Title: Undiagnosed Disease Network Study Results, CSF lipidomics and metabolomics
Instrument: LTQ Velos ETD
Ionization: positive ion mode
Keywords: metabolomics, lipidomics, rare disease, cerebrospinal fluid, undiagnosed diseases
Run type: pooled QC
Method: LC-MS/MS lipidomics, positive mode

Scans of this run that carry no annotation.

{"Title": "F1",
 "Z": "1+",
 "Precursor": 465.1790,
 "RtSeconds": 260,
 "mz": [331.0926, 377.0988, 387.1254, 409.0368, 433.0793],
 "rel": [4, 3, 61, 55, 100]}

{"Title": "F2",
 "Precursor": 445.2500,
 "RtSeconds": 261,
 "mz": [184.0219, 255.7281, 301.2405, 341.1502, 356.8970, 361.6571, 375.4089, 385.1097, 389.3234, 417.4066, 427.0970, 428.3783, 429.2263, 436.9991],
 "rel": [14, 13, 17, 32, 17, 19, 31, 30, 29, 19, 80, 58, 100, 56]}

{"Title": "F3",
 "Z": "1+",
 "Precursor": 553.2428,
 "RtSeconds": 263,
 "mz": [465.1708, 466.2329, 481.1178, 481.8204, 493.1985, 495.1846, 535.2715, 544.0221, 544.8911, 553.2490],
 "rel": [10, 13, 2, 3, 4, 100, 6, 13, 9, 6]}

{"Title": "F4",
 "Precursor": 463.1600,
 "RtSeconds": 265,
 "mz": [275.0079, 351.0395, 407.1018, 463.1642],
 "rel": [9, 18, 100, 26]}

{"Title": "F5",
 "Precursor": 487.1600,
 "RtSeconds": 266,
 "mz": [291.2156, 375.1566, 431.1964, 439.9894, 469.3410, 482.0750],
 "rel": [14, 12, 42, 100, 19, 29]}

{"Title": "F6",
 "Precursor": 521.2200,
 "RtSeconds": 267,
 "mz": [303.1809, 434.1560, 444.2435, 451.0815, 461.0244, 463.1225, 464.1701, 465.1446, 469.4413, 485.0779, 489.3223, 502.5661, 503.3445, 504.2332],
 "rel": [20, 100, 36, 22, 94, 34, 34, 97, 26, 68, 23, 58, 85, 82]}

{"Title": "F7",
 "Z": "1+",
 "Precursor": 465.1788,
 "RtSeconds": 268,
 "mz": [331.1471, 377.0844, 387.1891, 408.1608, 409.1180, 433.1361, 433.7444],
 "rel": [4, 3, 68, 3, 26, 100, 5]}

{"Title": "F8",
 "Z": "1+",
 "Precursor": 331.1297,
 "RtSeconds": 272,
 "mz": [83.0367, 175.0164, 181.0021, 227.0070, 231.0280, 275.0188, 301.0371, 303.2910, 313.1816],
 "rel": [11, 76, 7, 9, 46, 100, 3, 5, 8]}

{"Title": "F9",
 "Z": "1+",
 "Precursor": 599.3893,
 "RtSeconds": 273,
 "mz": [166.1141, 184.1209, 216.0772, 298.1712, 299.2042, 302.1750, 385.2412, 459.2745, 467.3317, 499.2879, 500.3574, 536.9543, 539.0565, 581.2858],
 "rel": [5, 56, 30, 100, 4, 11, 21, 4, 15, 42, 5, 19, 4, 4]}

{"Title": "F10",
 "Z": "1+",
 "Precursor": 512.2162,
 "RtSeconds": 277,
 "mz": [341.1681, 440.4938, 453.2064, 462.1471, 465.3560, 467.2450, 469.7526, 476.3962, 481.8672, 494.1349, 495.2326, 503.2972, 503.9771, 506.1400],
 "rel": [6, 10, 4, 7, 8, 7, 6, 11, 5, 12, 100, 5, 4, 6]}

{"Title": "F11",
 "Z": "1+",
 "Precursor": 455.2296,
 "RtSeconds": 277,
 "mz": [123.9493, 157.0880, 175.0352, 187.0749, 191.8278, 205.1369, 215.0708, 247.0990, 261.1116, 289.1082, 331.1301, 387.1931, 413.1970, 449.4360],
 "rel": [3, 2, 3, 4, 3, 3, 7, 4, 11, 10, 100, 55, 5, 3]}

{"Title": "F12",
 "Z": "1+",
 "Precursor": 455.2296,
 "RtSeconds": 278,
 "mz": [335.0996, 362.9110, 365.3083, 381.0963, 387.1698, 394.3150, 395.3008, 409.1255, 413.1664, 423.2646, 425.2688, 427.2238, 437.2685, 438.3053],
 "rel": [11, 9, 6, 23, 100, 4, 10, 7, 4, 5, 4, 8, 22, 4]}

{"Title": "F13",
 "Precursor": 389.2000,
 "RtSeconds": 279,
 "mz": [175.0153, 277.0714, 331.1292, 332.1335, 333.1358, 389.1980],
 "rel": [3, 4, 3, 31, 100, 28]}

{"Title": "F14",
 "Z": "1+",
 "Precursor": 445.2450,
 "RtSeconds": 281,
 "mz": [203.0398, 228.1612, 285.2518, 297.0269, 307.2455, 333.1878, 341.1114, 359.7098, 368.2119, 427.4121, 429.0256],
 "rel": [89, 27, 47, 67, 13, 16, 20, 26, 61, 76, 100]}

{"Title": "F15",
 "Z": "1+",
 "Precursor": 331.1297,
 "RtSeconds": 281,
 "mz": [83.0769, 101.1091, 174.9694, 180.9698, 227.1172, 231.0363, 275.0533, 301.0604, 313.2270, 331.1325],
 "rel": [10, 3, 64, 6, 10, 39, 100, 2, 7, 17]}

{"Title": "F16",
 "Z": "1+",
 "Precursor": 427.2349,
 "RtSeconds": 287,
 "mz": [129.0708, 185.0659, 203.1861, 269.2557, 287.2155, 297.2484, 315.3094, 334.1472, 367.1526, 385.1494, 386.0246, 391.1672, 409.2617, 410.2632],
 "rel": [15, 74, 34, 72, 21, 33, 100, 17, 33, 14, 14, 13, 78, 70]}

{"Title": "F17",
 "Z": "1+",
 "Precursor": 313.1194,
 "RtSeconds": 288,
 "mz": [83.0496, 138.1002, 174.9426, 227.0047, 231.0149, 239.1642, 253.2625, 257.0111, 267.2052, 271.1947, 283.0605, 295.1383],
 "rel": [62, 10, 24, 6, 4, 3, 2, 100, 2, 2, 2, 6]}

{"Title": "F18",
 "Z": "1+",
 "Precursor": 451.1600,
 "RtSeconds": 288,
 "mz": [117.0098, 165.0311, 175.0153, 231.0780, 313.1197, 321.0285, 331.1302, 339.0393, 369.1824, 377.0911, 387.1931, 395.1012, 433.1538, 451.1641],
 "rel": [4, 16, 6, 8, 5, 6, 100, 13, 8, 43, 56, 88, 54, 42]}

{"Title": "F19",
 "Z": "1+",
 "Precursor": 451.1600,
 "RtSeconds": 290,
 "mz": [331.1441, 377.0716, 387.1726, 394.2939, 395.1170, 433.1588],
 "rel": [6, 2, 63, 9, 100, 52]}

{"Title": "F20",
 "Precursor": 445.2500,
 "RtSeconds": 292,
 "mz": [117.1132, 202.9615, 205.9703, 220.9720, 300.1455, 331.1078, 333.0761, 341.0169, 359.0283, 385.1730, 387.1368, 389.1353, 405.7693, 409.2539],
 "rel": [6, 19, 6, 35, 6, 5, 9, 14, 9, 8, 22, 100, 6, 6]}

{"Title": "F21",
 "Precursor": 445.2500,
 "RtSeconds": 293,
 "mz": [221.0828, 315.0013, 333.1675, 382.1474, 385.0237, 386.2383, 387.1507, 389.1829, 401.1585, 409.2033, 413.2458, 427.2388, 429.0208, 436.7003],
 "rel": [8, 11, 48, 10, 29, 6, 24, 100, 8, 10, 6, 48, 73, 19]}

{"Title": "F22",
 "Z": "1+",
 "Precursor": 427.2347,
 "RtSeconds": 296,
 "mz": [128.9679, 185.0548, 237.0104, 269.0547, 287.3148, 315.3153, 334.0978, 334.8531, 342.8852, 367.1563, 371.0920, 384.8104, 409.3246, 410.2602],
 "rel": [16, 93, 15, 46, 16, 84, 100, 28, 14, 38, 17, 15, 82, 67]}

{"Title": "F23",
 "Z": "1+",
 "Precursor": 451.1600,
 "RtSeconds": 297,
 "mz": [165.0310, 175.0154, 231.0779, 275.0678, 313.1195, 321.0285, 331.1303, 339.0395, 369.1825, 377.0912, 387.1931, 395.1014, 433.1539, 451.1642],
 "rel": [16, 6, 8, 4, 5, 6, 100, 13, 8, 43, 59, 92, 52, 41]}

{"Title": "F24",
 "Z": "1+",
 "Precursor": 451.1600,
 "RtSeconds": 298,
 "mz": [331.1133, 377.0636, 387.1876, 394.3030, 395.1121, 433.1464],
 "rel": [5, 2, 63, 10, 100, 53]}

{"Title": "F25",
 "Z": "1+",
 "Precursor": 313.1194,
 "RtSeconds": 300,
 "mz": [83.0809, 95.0979, 175.1107, 227.1362, 239.1721, 253.1988, 255.0664, 257.1094, 258.0435, 271.2750, 281.2978, 285.2975, 295.2338, 296.2101],
 "rel": [48, 4, 26, 6, 5, 10, 3, 100, 3, 9, 5, 5, 23, 3]}

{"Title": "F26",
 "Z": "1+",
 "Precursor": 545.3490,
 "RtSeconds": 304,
 "mz": [478.3044, 482.4749, 485.0697, 486.1637, 487.1893, 488.0510, 489.0553, 495.3588, 498.9841, 506.9985, 509.2185, 527.1186, 528.0981, 536.5411],
 "rel": [49, 7, 30, 6, 11, 39, 100, 15, 4, 4, 4, 9, 6, 6]}

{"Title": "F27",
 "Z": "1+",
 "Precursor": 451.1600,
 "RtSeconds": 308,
 "mz": [117.0099, 165.0311, 175.0154, 231.0781, 313.1198, 321.0288, 331.1304, 339.0396, 369.1825, 377.0913, 387.1933, 395.1015, 433.1541, 451.1646],
 "rel": [4, 15, 6, 7, 4, 7, 100, 13, 8, 42, 55, 88, 52, 40]}

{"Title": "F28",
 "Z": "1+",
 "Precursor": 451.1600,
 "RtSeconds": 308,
 "mz": [331.1074, 387.1731, 394.1025, 395.0722, 433.1480],
 "rel": [5, 67, 6, 100, 54]}

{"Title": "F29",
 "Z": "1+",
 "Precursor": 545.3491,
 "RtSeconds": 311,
 "mz": [397.7713, 419.5035, 444.4648, 463.2805, 476.5636, 478.4997, 484.9900, 487.2028, 489.0442, 499.0944, 527.8735, 528.5226, 537.0338, 539.3660],
 "rel": [6, 7, 11, 5, 7, 16, 11, 7, 100, 9, 10, 4, 9, 10]}

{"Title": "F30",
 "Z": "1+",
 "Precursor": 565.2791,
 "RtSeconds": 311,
 "mz": [105.0760, 114.9336, 261.7993, 375.1510, 387.1938, 395.1008, 433.1551, 451.1641, 509.2165],
 "rel": [6, 5, 5, 6, 10, 16, 7, 100, 25]}

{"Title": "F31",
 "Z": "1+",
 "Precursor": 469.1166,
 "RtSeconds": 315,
 "mz": [239.0432, 409.1826, 413.0195, 414.0940, 423.2940, 427.2554, 450.3119, 451.3387, 452.3134],
 "rel": [4, 6, 100, 7, 4, 2, 5, 30, 9]}

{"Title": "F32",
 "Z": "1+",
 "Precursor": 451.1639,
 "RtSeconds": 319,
 "mz": [387.1469, 395.0692, 433.1258],
 "rel": [11, 100, 10]}

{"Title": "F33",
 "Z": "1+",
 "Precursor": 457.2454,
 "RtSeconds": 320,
 "mz": [250.9932, 371.9917, 384.4204, 385.2302, 390.2724, 397.1830, 398.4694, 399.1721, 413.2757, 415.1905, 425.2722, 438.7575, 439.4318, 440.3435],
 "rel": [55, 32, 33, 24, 100, 50, 27, 51, 54, 22, 31, 46, 55, 20]}

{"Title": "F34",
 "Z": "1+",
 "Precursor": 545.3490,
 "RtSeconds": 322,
 "mz": [215.2226, 310.9190, 350.2040, 419.1418, 444.6960, 449.1421, 474.7336, 478.4130, 479.0190, 489.1636, 499.5924, 527.3618, 528.5007, 530.0589],
 "rel": [9, 4, 5, 5, 10, 6, 4, 100, 9, 11, 6, 7, 7, 7]}

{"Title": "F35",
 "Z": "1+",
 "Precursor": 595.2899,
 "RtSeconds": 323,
 "mz": [97.9524, 111.0884, 117.0100, 133.0859, 155.0996, 177.1123, 185.9457, 213.0543, 389.8124, 408.8223, 409.1097, 425.1108, 481.1745, 539.2274],
 "rel": [4, 4, 6, 26, 4, 7, 4, 13, 5, 4, 14, 24, 100, 9]}

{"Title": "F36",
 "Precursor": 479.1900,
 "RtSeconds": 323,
 "mz": [179.0469, 181.0261, 193.0625, 245.0938, 369.1825, 391.1070, 423.1329, 447.1695, 479.1955],
 "rel": [4, 21, 2, 2, 100, 2, 4, 19, 11]}

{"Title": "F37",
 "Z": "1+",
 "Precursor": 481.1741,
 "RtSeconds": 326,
 "mz": [165.0310, 181.0259, 195.0416, 245.0937, 283.1092, 313.1196, 369.0500, 369.1822, 371.1880, 425.1121, 481.1747],
 "rel": [8, 5, 50, 2, 3, 11, 12, 10, 3, 100, 31]}

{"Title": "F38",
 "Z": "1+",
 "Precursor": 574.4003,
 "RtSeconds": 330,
 "mz": [471.1151, 473.0897, 481.0219, 482.1453, 488.1656, 489.2312, 490.2505, 492.4131, 497.3944, 507.3487, 517.3549, 539.3312, 556.3303, 557.3274],
 "rel": [27, 18, 100, 29, 41, 16, 17, 17, 28, 41, 42, 16, 44, 96]}

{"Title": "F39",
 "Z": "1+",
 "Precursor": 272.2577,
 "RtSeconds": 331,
 "mz": [87.0752, 100.0767, 104.0379, 254.2807, 255.2520],
 "rel": [16, 100, 5, 98, 10]}

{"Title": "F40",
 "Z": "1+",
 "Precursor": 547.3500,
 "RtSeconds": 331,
 "mz": [237.2786, 417.4636, 459.2961, 465.3484, 487.2187, 488.3063, 491.3617, 503.2472, 511.2461, 528.3872, 529.3812, 530.3809, 538.7407, 541.2062],
 "rel": [5, 5, 6, 7, 68, 14, 7, 9, 6, 6, 83, 100, 13, 14]}

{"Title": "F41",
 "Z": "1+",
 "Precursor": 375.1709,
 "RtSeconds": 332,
 "mz": [263.0468, 319.1093, 375.1722],
 "rel": [48, 100, 61]}

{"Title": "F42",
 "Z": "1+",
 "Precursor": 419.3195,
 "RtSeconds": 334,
 "mz": [133.0840, 134.0904, 149.0791, 150.0853, 162.1105, 163.1167, 190.0833, 191.0895, 191.1111, 192.0956, 208.1159, 209.1222, 372.3090, 373.3149],
 "rel": [5, 3, 2, 3, 23, 46, 7, 90, 3, 100, 4, 64, 4, 8]}

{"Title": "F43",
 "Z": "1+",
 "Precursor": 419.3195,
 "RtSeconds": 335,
 "mz": [162.1172, 163.1054, 190.0787, 191.0771, 192.0766, 208.1064, 209.1019, 372.2904, 373.2925, 400.3059, 401.2943],
 "rel": [3, 5, 2, 16, 14, 10, 100, 7, 11, 16, 26]}

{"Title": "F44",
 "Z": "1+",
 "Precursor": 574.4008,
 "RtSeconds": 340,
 "mz": [389.7856, 400.4185, 411.1461, 433.7157, 439.9567, 488.3585, 520.6104, 524.6694, 548.1643, 556.4360, 557.3059, 559.2368, 565.0976, 565.9903],
 "rel": [15, 15, 10, 8, 12, 15, 67, 100, 15, 9, 12, 19, 10, 13]}

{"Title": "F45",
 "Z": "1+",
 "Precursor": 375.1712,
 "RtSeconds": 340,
 "mz": [263.0468, 319.1093, 375.1722],
 "rel": [47, 100, 62]}

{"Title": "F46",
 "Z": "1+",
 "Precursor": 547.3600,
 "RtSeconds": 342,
 "mz": [237.2963, 353.6642, 431.2468, 432.3116, 467.3836, 475.4999, 487.2867, 488.2573, 503.1582, 511.3485, 529.3408, 530.3068, 538.1289, 538.8924],
 "rel": [4, 4, 6, 6, 6, 17, 71, 22, 5, 4, 75, 57, 100, 22]}

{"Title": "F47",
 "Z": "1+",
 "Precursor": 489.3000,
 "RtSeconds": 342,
 "mz": [319.1135, 320.1120, 321.1155, 346.7391, 375.1670, 376.1752, 377.1781, 432.2395, 433.2406],
 "rel": [5, 14, 14, 2, 9, 58, 100, 3, 16]}

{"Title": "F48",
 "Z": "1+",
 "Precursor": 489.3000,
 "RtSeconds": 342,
 "mz": [376.1503, 377.1596, 431.2282, 432.2523, 433.1837, 433.8220],
 "rel": [7, 11, 5, 46, 100, 4]}

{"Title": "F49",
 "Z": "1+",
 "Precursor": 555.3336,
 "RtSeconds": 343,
 "mz": [187.0947, 273.2980, 327.0392, 439.3119, 448.9117, 455.5082, 487.1720, 495.3043, 512.5800, 519.0706, 523.3534, 537.3946, 538.2937, 547.1999],
 "rel": [21, 19, 25, 21, 35, 25, 26, 60, 21, 29, 28, 100, 59, 44]}

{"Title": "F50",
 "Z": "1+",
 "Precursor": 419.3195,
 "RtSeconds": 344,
 "mz": [133.0841, 134.0903, 149.0790, 150.0853, 162.1106, 163.1168, 190.0835, 191.0896, 191.1110, 192.0956, 208.1162, 209.1222, 372.3091, 373.3151],
 "rel": [5, 4, 2, 2, 22, 46, 6, 84, 3, 100, 3, 67, 4, 8]}

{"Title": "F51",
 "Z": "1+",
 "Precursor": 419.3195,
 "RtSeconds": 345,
 "mz": [162.1416, 163.1340, 191.1118, 192.1224, 208.2365, 209.1212, 372.3474, 373.2956, 400.3469, 401.3057],
 "rel": [3, 5, 15, 15, 12, 100, 8, 11, 18, 26]}

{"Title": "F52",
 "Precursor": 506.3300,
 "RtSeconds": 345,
 "mz": [102.0671, 124.0800, 133.0859, 177.1117, 199.1275, 321.1142, 374.2100, 375.1578, 376.1745, 377.1781, 432.2390, 433.2406, 452.1958, 489.3026],
 "rel": [26, 11, 62, 23, 5, 5, 6, 11, 63, 84, 26, 100, 5, 54]}

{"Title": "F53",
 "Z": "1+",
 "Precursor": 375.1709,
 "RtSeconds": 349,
 "mz": [263.0468, 319.1093, 375.1722],
 "rel": [47, 100, 61]}

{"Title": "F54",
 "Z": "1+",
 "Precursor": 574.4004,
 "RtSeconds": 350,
 "mz": [252.3045, 300.2273, 352.0290, 381.3844, 425.1136, 477.9268, 487.2239, 488.2935, 520.4171, 524.7385, 556.3766, 557.4698, 565.9990, 574.4011],
 "rel": [7, 6, 7, 10, 10, 8, 15, 15, 23, 38, 100, 60, 10, 23]}

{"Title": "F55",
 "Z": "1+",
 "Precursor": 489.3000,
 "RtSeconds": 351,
 "mz": [91.0630, 195.1746, 254.0056, 263.0276, 300.0819, 319.1082, 320.1116, 321.1143, 321.3576, 375.1772, 376.1742, 377.1776, 433.2405, 473.0020],
 "rel": [3, 3, 4, 6, 4, 7, 15, 9, 3, 8, 62, 100, 20, 3]}

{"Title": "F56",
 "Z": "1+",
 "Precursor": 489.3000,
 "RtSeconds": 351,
 "mz": [376.1670, 377.1519, 431.3149, 432.2501, 433.2159],
 "rel": [7, 10, 5, 36, 100]}

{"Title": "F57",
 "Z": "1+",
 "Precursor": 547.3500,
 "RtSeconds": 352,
 "mz": [475.1430, 475.9834, 487.2131, 488.3645, 529.4158, 530.4097, 538.2031, 538.8973],
 "rel": [9, 6, 24, 7, 15, 14, 100, 25]}

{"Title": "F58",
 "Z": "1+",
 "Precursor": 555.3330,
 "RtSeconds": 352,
 "mz": [232.1889, 279.1547, 355.2142, 448.1849, 457.3480, 473.2474, 479.3384, 487.2705, 499.1355, 505.1066, 525.2540, 536.3926, 537.3747, 538.3972],
 "rel": [35, 22, 25, 23, 19, 23, 18, 100, 31, 25, 24, 24, 51, 39]}

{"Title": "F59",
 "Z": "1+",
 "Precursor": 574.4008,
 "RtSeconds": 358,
 "mz": [459.3187, 467.0071, 468.2009, 478.2187, 481.1574, 481.8588, 488.2333, 490.3019, 507.8165, 515.3211, 542.2375, 555.3872, 556.3502, 557.4682],
 "rel": [5, 7, 11, 5, 100, 19, 7, 5, 33, 8, 5, 5, 6, 15]}

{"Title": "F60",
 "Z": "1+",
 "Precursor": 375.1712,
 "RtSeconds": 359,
 "mz": [263.0466, 319.1090, 375.1719],
 "rel": [46, 100, 61]}

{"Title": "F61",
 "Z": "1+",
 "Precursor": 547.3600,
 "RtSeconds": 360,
 "mz": [432.2822, 475.1691, 479.1140, 481.4267, 487.2411, 488.2987, 489.4215, 503.1614, 515.2867, 529.3234, 530.3491, 537.7173, 538.3687, 541.1218],
 "rel": [7, 11, 10, 19, 100, 30, 11, 13, 9, 82, 98, 14, 52, 14]}

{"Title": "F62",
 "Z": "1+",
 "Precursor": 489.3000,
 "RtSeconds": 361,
 "mz": [376.1543, 377.1514, 431.3589, 432.2285, 433.1943, 471.3071, 472.2975],
 "rel": [7, 10, 7, 42, 100, 52, 60]}

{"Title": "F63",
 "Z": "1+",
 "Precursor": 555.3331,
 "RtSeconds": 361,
 "mz": [342.1915, 467.2540, 487.2757, 489.2437, 495.3789, 497.4395, 499.0946, 517.3632, 519.1392, 525.4985, 536.6212, 537.3244, 538.4904, 546.7713],
 "rel": [20, 26, 60, 19, 36, 24, 38, 33, 26, 56, 36, 100, 32, 41]}

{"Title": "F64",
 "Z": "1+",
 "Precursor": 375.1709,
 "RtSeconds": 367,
 "mz": [263.0467, 319.1092, 375.1721],
 "rel": [47, 100, 59]}

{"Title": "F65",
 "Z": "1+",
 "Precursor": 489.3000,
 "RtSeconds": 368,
 "mz": [96.9535, 218.2721, 273.2756, 294.0081, 319.0822, 320.1097, 321.1144, 375.1571, 376.1777, 377.1780, 431.2234, 432.2381, 433.2428, 455.1210],
 "rel": [6, 6, 6, 6, 8, 13, 9, 25, 62, 100, 8, 8, 21, 5]}

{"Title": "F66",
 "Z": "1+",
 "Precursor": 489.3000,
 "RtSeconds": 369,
 "mz": [376.1653, 377.1700, 431.2542, 432.2631, 433.2024, 471.2749, 472.2953],
 "rel": [8, 10, 4, 37, 100, 5, 10]}

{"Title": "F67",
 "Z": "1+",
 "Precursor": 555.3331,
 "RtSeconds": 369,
 "mz": [102.0672, 116.1304, 124.0808, 133.0857, 134.0894, 146.0935, 155.0987, 175.0955, 177.1119, 238.7978, 376.3286, 387.1356, 445.8956, 539.1376],
 "rel": [23, 4, 14, 100, 5, 5, 5, 6, 31, 4, 4, 4, 4, 4]}

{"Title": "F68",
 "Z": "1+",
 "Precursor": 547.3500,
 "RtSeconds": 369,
 "mz": [345.0131, 353.4176, 431.4916, 432.3374, 479.2460, 480.4021, 481.2200, 487.2540, 488.3706, 491.3185, 529.3306, 530.4991, 533.1738, 538.4964],
 "rel": [6, 4, 6, 6, 42, 14, 13, 100, 35, 8, 32, 52, 6, 5]}

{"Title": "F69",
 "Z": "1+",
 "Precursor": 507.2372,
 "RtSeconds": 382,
 "mz": [317.2773, 400.0158, 400.7723, 403.9927, 406.3081, 414.7493, 415.7223, 447.2468, 449.3126, 454.3248, 489.2436, 490.3495, 498.2517, 498.9384],
 "rel": [2, 100, 23, 2, 9, 80, 2, 5, 4, 12, 12, 6, 4, 28]}

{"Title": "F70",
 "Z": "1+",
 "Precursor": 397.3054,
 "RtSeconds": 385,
 "mz": [119.1285, 241.1240, 257.1136, 271.1328, 289.8352, 337.2254, 338.2731, 339.2427, 355.3268, 361.3172, 365.3056, 369.2809, 379.2387, 380.3322],
 "rel": [15, 19, 29, 60, 21, 87, 18, 32, 16, 21, 15, 21, 100, 51]}

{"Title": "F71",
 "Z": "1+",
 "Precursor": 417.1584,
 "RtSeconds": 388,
 "mz": [147.0653, 159.0512, 165.0103, 187.0919, 210.9748, 215.1234, 223.0494, 228.9579, 271.2337, 279.1100, 305.0131, 335.1951, 361.0942, 417.1626],
 "rel": [5, 5, 4, 3, 3, 16, 15, 15, 4, 47, 20, 30, 100, 50]}

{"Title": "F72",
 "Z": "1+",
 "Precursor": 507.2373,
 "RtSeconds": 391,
 "mz": [335.7145, 371.3995, 383.2455, 393.4057, 414.7247, 447.2001, 448.6893, 449.4613, 465.9705, 471.1816, 489.3116, 490.3606, 498.8127, 499.5265],
 "rel": [2, 2, 3, 3, 5, 8, 5, 4, 3, 2, 16, 3, 100, 7]}

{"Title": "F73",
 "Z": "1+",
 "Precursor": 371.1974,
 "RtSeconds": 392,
 "mz": [83.0911, 101.0897, 159.0095, 164.9884, 211.0620, 215.0589, 315.1147],
 "rel": [6, 5, 49, 8, 8, 100, 6]}

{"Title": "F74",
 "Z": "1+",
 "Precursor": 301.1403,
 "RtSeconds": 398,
 "mz": [173.1760, 215.2047, 231.1801, 240.2302, 241.1624, 245.1495, 255.2211, 257.2638, 259.2323, 265.2319, 273.2498, 283.1429, 283.9311, 301.1361],
 "rel": [11, 5, 9, 10, 17, 9, 32, 5, 8, 7, 16, 100, 5, 78]}

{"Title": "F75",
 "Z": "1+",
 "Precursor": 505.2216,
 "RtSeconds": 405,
 "mz": [362.3611, 405.2726, 428.2244, 434.1145, 444.9848, 447.2551, 449.2003, 461.2749, 469.2929, 487.3470, 488.2961, 493.5877],
 "rel": [2, 4, 7, 11, 9, 4, 3, 3, 2, 39, 100, 2]}

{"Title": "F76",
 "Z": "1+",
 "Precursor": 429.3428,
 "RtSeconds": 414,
 "mz": [163.0847, 191.1974, 270.1629, 318.7834, 341.0042, 369.2135, 371.2505, 373.0678, 397.0864, 400.4114, 401.3034, 410.4324, 411.3466, 423.8279],
 "rel": [6, 5, 9, 4, 6, 5, 100, 5, 4, 3, 20, 6, 16, 6]}

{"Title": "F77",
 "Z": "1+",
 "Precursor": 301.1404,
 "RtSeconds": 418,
 "mz": [100.0469, 201.2184, 215.1696, 217.2160, 227.2469, 231.2663, 241.2049, 243.1825, 245.1668, 255.1426, 259.2396, 273.2741, 282.2597, 283.1955],
 "rel": [5, 9, 9, 6, 8, 10, 9, 10, 14, 25, 15, 26, 11, 100]}

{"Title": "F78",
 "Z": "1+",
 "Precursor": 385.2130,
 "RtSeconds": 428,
 "mz": [229.2032, 255.1531, 281.1919, 285.1112, 311.1086, 325.0671, 326.2963, 327.2281, 329.2250, 343.2154, 349.1966, 353.1996, 367.2910, 368.3088],
 "rel": [16, 15, 19, 9, 36, 50, 51, 18, 39, 9, 15, 36, 100, 16]}

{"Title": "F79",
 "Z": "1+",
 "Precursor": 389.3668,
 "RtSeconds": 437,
 "mz": [132.1212, 133.1274, 161.1367, 162.1428, 178.1633, 179.1694, 298.3046, 325.3153, 343.3263, 371.3584, 372.3414, 389.3678],
 "rel": [3, 66, 2, 38, 1, 31, 3, 5, 3, 3, 9, 100]}

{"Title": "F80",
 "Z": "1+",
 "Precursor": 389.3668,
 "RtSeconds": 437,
 "mz": [132.1668, 133.1190, 162.1535, 179.1740, 298.3544, 325.3389, 343.3478, 343.9667, 370.3795, 371.3774, 372.3578],
 "rel": [5, 87, 14, 16, 12, 23, 100, 3, 3, 62, 53]}

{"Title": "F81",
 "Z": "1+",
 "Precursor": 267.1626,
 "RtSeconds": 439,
 "mz": [169.1524, 171.1302, 176.1499, 177.2198, 183.1369, 197.1593, 207.2152, 209.0925, 211.1901, 221.2313, 225.1839, 231.1635, 239.2458, 249.2127],
 "rel": [21, 13, 20, 13, 31, 37, 13, 15, 77, 10, 34, 15, 9, 100]}

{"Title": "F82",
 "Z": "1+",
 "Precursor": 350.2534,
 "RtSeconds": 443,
 "mz": [115.0911, 140.0902, 143.0574, 144.0902, 171.0909, 217.2238, 218.1330, 332.2314, 350.2492],
 "rel": [4, 2, 7, 6, 100, 2, 91, 3, 4]}

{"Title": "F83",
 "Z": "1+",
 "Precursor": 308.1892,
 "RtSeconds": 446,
 "mz": [102.1127, 129.0319, 171.0998, 176.0897, 218.1360, 267.1634, 285.1070, 289.3287, 290.2529],
 "rel": [3, 13, 15, 25, 16, 100, 15, 2, 21]}

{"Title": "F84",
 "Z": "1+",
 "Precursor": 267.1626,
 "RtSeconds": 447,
 "mz": [129.1341, 130.0940, 169.1464, 183.1540, 197.2109, 207.1834, 209.0410, 211.1763, 225.0818, 231.2479, 235.2891, 249.3069, 250.1161, 258.7153],
 "rel": [25, 18, 48, 23, 25, 33, 27, 46, 23, 39, 19, 100, 19, 17]}

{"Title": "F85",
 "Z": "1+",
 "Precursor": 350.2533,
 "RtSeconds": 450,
 "mz": [115.0936, 117.0729, 133.1042, 135.0836, 143.0886, 144.1203, 171.1198, 218.1569, 350.2539],
 "rel": [16, 4, 7, 3, 16, 2, 100, 8, 10]}

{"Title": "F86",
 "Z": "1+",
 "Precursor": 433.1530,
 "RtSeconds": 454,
 "mz": [159.1255, 215.1273, 223.0058, 244.9517, 271.2054, 279.0693, 321.0075, 326.7669, 335.1235, 377.0399],
 "rel": [3, 13, 10, 14, 8, 33, 35, 5, 63, 100]}

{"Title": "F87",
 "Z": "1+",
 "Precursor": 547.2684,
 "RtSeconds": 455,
 "mz": [284.1824, 318.9742, 462.3705, 470.3303, 487.3057, 488.4740, 489.2589, 490.1824, 491.1791, 502.9477, 511.3453, 528.3589, 529.3881, 530.3903],
 "rel": [5, 7, 6, 7, 12, 6, 12, 9, 87, 7, 15, 8, 100, 55]}

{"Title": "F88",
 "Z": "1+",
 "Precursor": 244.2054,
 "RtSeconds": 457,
 "mz": [83.1115, 86.1119, 121.1089, 148.1938, 174.1217, 176.1894, 184.1979, 185.1425, 186.1691, 201.2589, 211.2283, 211.8832, 226.2701, 227.2413],
 "rel": [9, 9, 7, 6, 17, 8, 7, 22, 10, 18, 12, 6, 100, 51]}

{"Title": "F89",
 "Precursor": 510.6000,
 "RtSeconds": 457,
 "mz": [133.0840, 134.0903, 162.1106, 163.1168, 164.1230, 191.0896, 192.0957, 192.1170, 193.1017, 209.1224, 210.1286, 211.1331, 510.6021],
 "rel": [5, 5, 8, 47, 28, 35, 86, 2, 30, 4, 100, 4, 6]}

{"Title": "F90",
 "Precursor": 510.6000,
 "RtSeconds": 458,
 "mz": [162.1199, 163.1256, 164.1443, 191.0943, 192.0797, 193.0877, 209.0926, 210.0932, 211.0902, 464.5631, 490.5890, 491.5952, 492.5723, 493.4543],
 "rel": [4, 13, 3, 16, 36, 14, 5, 100, 6, 38, 4, 40, 60, 3]}

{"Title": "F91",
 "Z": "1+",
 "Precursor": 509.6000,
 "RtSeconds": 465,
 "mz": [133.0840, 134.0902, 150.0851, 162.1105, 163.1168, 164.1230, 190.0833, 191.0896, 191.1116, 192.0957, 193.1018, 209.1222, 210.1286, 321.0283],
 "rel": [9, 3, 3, 30, 58, 21, 9, 80, 3, 100, 24, 45, 47, 4]}
